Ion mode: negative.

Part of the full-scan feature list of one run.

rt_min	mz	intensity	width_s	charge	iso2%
5.71	602.272	4.1e1	4	-	-
5.73	158.895	4.3e1	63	-	-
5.73	146.899	3.7e1	9	-	-
5.73	115.922	1.8e1	67	-	-
5.83	148.904	2.4e1	17	-	-
5.85	142.896	1.6e1	7	-	-
5.88	137.010	1.7e1	16	-	-
5.95	220.833	1.6e1	7	-	-
5.99	143.901	2.6e1	19	-	-
5.99	306.788	2.2e1	17	-	-
6.00	487.129	1.1e2	6	1	-
6.00	353.104	7.2e1	4	-	-
6.00	146.901	4.6e1	37	-	-
6.00	140.904	1.9e1	6	-	-
6.02	543.056	3.2e1	4	-	-
6.04	248.947	2.1e1	14	-	-
6.07	148.904	1.6e1	12	-	-
6.14	305.791	1.8e1	9	-	-
6.16	137.007	1.8e1	9	-	-
6.17	307.794	1.8e1	8	-	-
6.22	159.895	6.7e1	382	-	-
6.22	156.896	6.2e1	148	-	-
6.22	246.937	2.3e1	12	-	-
6.22	145.900	2.2e1	38	-	-
6.27	246.942	1.9e1	16	-	-
6.29	115.921	2.5e1	7	-	-
6.29	140.902	2.1e1	12	-	-
6.29	190.891	1.5e1	12	-	-
6.31	158.896	4.1e1	55	-	-
6.34	179.110	4.6e1	7	-	-
6.36	304.790	2.2e1	12	-	-
6.36	305.786	1.9e1	6	-	-
6.44	148.904	1.9e1	6	-	-
6.48	140.900	2.3e1	41	-	-
6.50	137.011	1.7e1	43	-	-
6.51	306.786	1.7e1	6	-	-
6.55	142.897	2.0e1	9	-	-
6.55	146.936	1.6e1	15	-	-
6.56	145.900	2.2e1	6	-	-
6.56	248.946	1.9e1	9	-	-
